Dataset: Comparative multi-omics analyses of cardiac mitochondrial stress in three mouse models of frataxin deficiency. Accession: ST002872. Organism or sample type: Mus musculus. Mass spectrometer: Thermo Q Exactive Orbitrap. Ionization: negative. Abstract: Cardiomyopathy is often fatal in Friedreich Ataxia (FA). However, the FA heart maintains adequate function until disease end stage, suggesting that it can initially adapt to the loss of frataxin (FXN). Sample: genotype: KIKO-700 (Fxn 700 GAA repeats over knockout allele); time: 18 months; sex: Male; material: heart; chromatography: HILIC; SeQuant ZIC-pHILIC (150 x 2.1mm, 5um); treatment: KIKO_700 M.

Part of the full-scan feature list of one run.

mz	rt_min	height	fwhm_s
381.009	5.80	4.8e4	32
194.049	5.80	4.7e4	17
365.031	5.80	3.5e4	29
128.030	5.80	2.1e4	28
338.998	5.80	2.0e4	22
154.037	5.80	1.6e4	17
186.113	5.80	1.5e4	17
181.009	5.82	5.0e4	25
256.996	5.82	2.5e4	38
163.061	5.82	1.3e4	18
144.045	5.82	1.2e4	47
236.992	5.82	1.2e4	21
124.007	5.85	8.4e4	5
176.039	5.85	7.5e4	16
112.048	5.85	1.8e4	19
150.004	5.85	1.6e4	25
119.025	5.85	1.5e4	28
112.055	5.87	2.6e4	27
149.946	5.87	2.5e4	134
356.965	5.87	2.3e4	27
383.983	5.87	1.4e4	19
159.041	5.87	1.4e4	28
175.051	5.89	1.4e4	50
124.015	5.89	1.4e4	9
441.018	5.89	1.3e4	18
109.000	5.91	3.6e4	28
166.062	5.91	1.3e4	9
150.001	5.95	8.8e4	145
141.023	5.95	2.0e4	14
177.048	5.95	1.6e4	8
151.021	5.95	1.4e4	6
172.134	5.98	2.2e4	14
190.072	5.98	1.6e4	13
219.015	5.98	1.4e4	18
251.078	5.98	1.3e4	13
183.041	5.98	1.3e4	11
83.014	5.98	1.2e4	14
114.936	6.00	6.9e4	159
216.124	6.00	2.4e4	13
197.045	6.00	1.4e4	25
213.186	6.00	1.2e4	10
429.050	6.02	2.8e4	27
276.145	6.02	1.9e4	11
202.108	6.02	1.8e4	11
177.048	6.02	1.6e4	10
188.035	6.02	1.6e4	94
119.976	6.02	1.6e4	18
97.041	6.02	1.6e4	94
192.103	6.02	1.5e4	84
149.984	6.02	1.4e4	10
107.956	6.02	1.2e4	8
148.062	6.04	9.1e4	31
158.118	6.04	3.7e4	14
383.024	6.04	2.4e4	19
280.036	6.04	2.0e4	13
306.076	6.04	1.8e4	16
160.040	6.04	1.7e4	151
206.046	6.04	1.7e4	79
232.155	6.04	1.5e4	11
283.040	6.04	1.5e4	11
308.062	6.06	4.8e4	19
243.052	6.06	4.2e4	14
96.987	6.06	1.8e4	150
243.045	6.06	1.8e4	9
460.193	6.06	1.4e4	6
345.030	6.06	1.3e4	11
106.041	6.06	1.2e4	32
301.021	6.08	7.5e4	15
341.039	6.08	2.2e4	19
119.031	6.08	1.4e4	28
127.034	6.08	1.4e4	38
487.132	6.10	1.1e5	13
407.068	6.10	6.7e4	18
328.040	6.10	4.3e4	16
401.051	6.10	4.0e4	15
483.055	6.10	2.9e4	19
509.113	6.10	2.3e4	10
264.145	6.10	2.1e4	16
177.032	6.10	1.9e4	10
119.039	6.10	1.7e4	42
489.058	6.10	1.4e4	13
378.061	6.12	8.8e4	15
200.056	6.12	6.4e4	18
289.068	6.12	5.6e4	15
244.059	6.12	4.6e4	15
385.074	6.12	4.0e4	15
299.161	6.12	3.5e4	18
407.055	6.12	3.2e4	16
591.117	6.12	2.0e4	9
360.998	6.12	1.8e4	18
423.032	6.12	1.7e4	15
385.086	6.12	1.5e4	6
410.043	6.12	1.5e4	11
135.056	6.12	1.4e4	11
347.047	6.14	2.7e4	16
147.066	6.14	2.3e4	29
180.034	6.14	2.0e4	11
153.067	6.14	1.8e4	147
344.073	6.14	1.7e4	18
170.082	6.14	1.7e4	60
